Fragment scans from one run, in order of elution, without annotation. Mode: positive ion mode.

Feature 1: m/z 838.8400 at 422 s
# Major
158.964	226.952
# Moderate
90.977	362.927	430.915
# Minor
294.940

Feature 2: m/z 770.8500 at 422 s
# Major
90.977	158.964	226.952
# Moderate
362.926	430.914
# Minor
294.940	465.500	632.552

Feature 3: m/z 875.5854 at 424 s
# Major
259.097	323.112	875.586
# Moderate
185.096	213.091	231.102	241.087	243.102	259.166	277.106	287.092	295.116	301.211	305.102	671.444	815.566
# Minor
409.213	755.548

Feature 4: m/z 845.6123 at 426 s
# Major
845.612
# Moderate
189.091	207.103	233.081	235.097	279.086	297.096	673.460	785.592
# Minor
91.924	92.096	93.998	96.877	145.065	161.097	187.077	191.071	217.086	251.092	261.077	281.844	340.817	492.526	498.520	561.344	597.032	681.721	691.423	733.489	781.844	823.457

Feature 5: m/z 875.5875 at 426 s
# Major
259.096	305.102	323.114	671.449	875.584
# Moderate
93.079	176.170	213.091	231.102	259.166	277.106	287.092	301.210	307.963	504.786	529.628	741.988	755.544

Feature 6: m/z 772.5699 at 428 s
# Major
391.283	772.572
# Moderate
335.220	519.364
# Minor
109.116	328.746	462.958

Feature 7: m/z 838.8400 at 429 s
# Major
158.964	226.952
# Moderate
90.977	362.927	430.914
# Minor
95.883	159.893	294.939	661.131

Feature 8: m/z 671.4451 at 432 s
# Major
259.165	273.180	287.195	301.211	571.432	671.449
# Moderate
93.106	120.966	170.198	333.202	375.247	425.026	530.421	549.023	655.889

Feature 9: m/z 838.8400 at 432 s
# Major
158.964	226.952	362.927
# Moderate
90.977	430.915
# Minor
294.938	498.902	633.546	693.453	716.602

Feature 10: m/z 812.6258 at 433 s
# Major
235.097	279.086	297.096	353.160
# Moderate
192.989	205.088	207.101	217.087	228.244	268.232	539.007	649.298
# Minor
79.059

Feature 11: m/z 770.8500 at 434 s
# Major
90.977	158.964	226.952
# Moderate
362.925	430.915
# Minor
294.941

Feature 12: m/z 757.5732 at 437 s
# Major
757.571
# Moderate
431.253	432.237	515.381	645.446

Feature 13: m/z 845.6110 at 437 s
# Major
845.613
# Moderate
207.102	233.081	279.086	297.096	561.344	785.589
# Minor
126.001	187.075	189.091	205.086	235.098	251.091	261.076	673.464	709.419	733.486

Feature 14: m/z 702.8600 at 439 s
# Major
158.964	226.952
# Moderate
90.977	362.928	430.916
# Minor
294.939

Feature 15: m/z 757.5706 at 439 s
# Major
757.572
# Moderate
431.252	515.382
# Minor
106.112	432.236	645.446	751.605

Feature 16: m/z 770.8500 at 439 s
# Major
90.977	158.964	226.952
# Moderate
362.927	430.913
# Minor
294.940

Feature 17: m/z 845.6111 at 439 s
# Major
279.085	845.612
# Moderate
189.092	207.102	233.081	251.092	261.076	297.097	561.330	673.462	785.592
# Minor
187.076	217.085	235.097	286.929

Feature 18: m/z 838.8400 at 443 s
# Major
158.964	226.952
# Moderate
90.977	362.926	430.913
# Minor
294.939

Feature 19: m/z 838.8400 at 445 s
# Major
158.964	226.952
# Moderate
90.977	362.926	430.915
# Minor
294.940

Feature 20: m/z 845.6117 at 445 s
# Major
233.081	261.076	279.086	297.096	845.612
# Moderate
159.080	187.076	189.091	205.086	207.102	251.092	733.484
# Minor
177.092	215.070	221.837	223.097	392.871	449.216	673.463	684.416	732.289	785.593

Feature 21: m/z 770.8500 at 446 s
# Major
90.977	158.964	226.952
# Moderate
362.925
# Minor
127.015	189.981	294.939	430.914	695.266

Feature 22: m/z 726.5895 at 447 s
# Major
181.050	253.071
# Moderate
153.055	161.060	163.076	207.065	209.081	235.060	271.082	309.133	327.143	447.346
# Minor
76.923	103.996	179.071	180.205	181.086	191.070	225.077	341.972	439.274	685.440

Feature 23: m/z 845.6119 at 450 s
# Major
233.080	251.092	279.086	297.097	845.611
# Moderate
113.004	167.880	187.076	189.091	205.087	207.101	215.070	251.114	261.076	301.963	467.210	607.771	785.589

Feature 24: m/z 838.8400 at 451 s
# Major
158.964	226.952	362.927
# Moderate
90.977	430.913
# Minor
294.938

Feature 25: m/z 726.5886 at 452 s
# Major
253.071	685.436
# Moderate
163.076	181.050	207.065	209.082	235.061	271.081	309.133	327.143
# Minor
181.085	191.071

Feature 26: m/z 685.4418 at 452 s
# Major
685.439
# Moderate
273.180	301.211
# Minor
95.085	99.886	119.008	120.966	137.018	144.987	156.184	162.999	165.153	196.805	259.165	287.195	287.810	315.227	347.217	375.250	413.169	585.444	660.052

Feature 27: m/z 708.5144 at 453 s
# Major
383.141	439.204	495.266	551.329	607.392	663.455
# Moderate
327.077
# Minor
607.294

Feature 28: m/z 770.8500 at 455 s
# Major
90.977	158.964	226.952
# Moderate
362.926	430.913
# Minor
294.938

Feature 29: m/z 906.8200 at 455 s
# Major
158.964	226.952
# Moderate
90.977	362.927	430.913
# Minor
118.055	290.809	294.939	304.166	307.088	334.021	354.057	505.675	679.969	741.222

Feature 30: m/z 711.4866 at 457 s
# Major
287.195	313.211	441.209	497.272	498.276	666.464	711.480
# Moderate
119.008	137.018	299.194	361.232	384.143	385.147	440.207	442.214	459.792	476.037	496.271	553.335	554.337	609.399	610.401
# Minor
81.088	183.775

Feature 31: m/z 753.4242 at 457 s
# Major
685.437
# Moderate
85.029	483.292	511.322
# Minor
127.039	299.259

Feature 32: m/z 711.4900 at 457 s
# Major
287.196	313.211	497.271	498.274	554.337	610.401	666.465	711.480
# Moderate
137.018	162.998	299.196	301.211	343.223	361.233	385.148	440.207	441.211	442.217	496.270	553.334	609.396	611.461
# Minor
185.777	354.156	387.249	522.200

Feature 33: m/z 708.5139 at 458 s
# Major
383.141	439.204	495.266	551.329	607.392
# Moderate
327.078	663.454

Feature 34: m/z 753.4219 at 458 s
# Major
685.436
# Moderate
85.029	483.293	511.324
# Minor
127.039	198.975	299.258

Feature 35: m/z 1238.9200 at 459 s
# Major
685.435	686.440
# Moderate
91.925	575.466	576.469
# Minor
84.969	248.827	264.990	916.650

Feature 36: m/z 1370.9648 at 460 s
# Major
439.203	495.267	496.270	551.329	607.391	663.455	664.458
# Moderate
327.078	383.141	384.144	440.207	552.334	608.396
# Minor
141.015	620.627	630.126	708.499	709.516	1213.586

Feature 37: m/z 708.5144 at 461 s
# Major
439.204	495.266	551.329	607.392	663.455
# Moderate
167.980	327.078	383.141
# Minor
124.938	185.990	401.207

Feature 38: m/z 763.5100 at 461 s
# Major
101.071
# Moderate
167.980	763.507
# Minor
124.938	185.991	415.223	416.226

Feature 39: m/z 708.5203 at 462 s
# Major
167.980	439.204	495.266	551.329	607.392	663.454
# Moderate
124.938	185.990	287.194	327.078	383.141	387.192	401.207	423.187	466.231
# Minor
142.948	176.993	226.021	452.215	665.414

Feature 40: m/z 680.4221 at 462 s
# Major
167.980	680.425
# Moderate
124.938	185.991	373.176	438.199
# Minor
95.086	142.948	176.993	226.022	245.149	259.165	287.196	301.212	359.161	381.143	395.157	401.208	415.221	423.188	424.184	437.205	466.233	480.246	537.479	539.495	637.379

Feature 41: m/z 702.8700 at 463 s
# Major
158.964	226.952
# Moderate
90.977	362.927
# Minor
120.966	195.003	294.939	430.914

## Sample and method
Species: Bacillus subtilis
MS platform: Q Exactive
Preparation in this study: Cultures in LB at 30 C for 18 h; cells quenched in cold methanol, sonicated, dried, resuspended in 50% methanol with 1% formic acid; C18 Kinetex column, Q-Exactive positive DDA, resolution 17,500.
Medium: LB
Dataset: Bacilus subtilis fungus interaction II
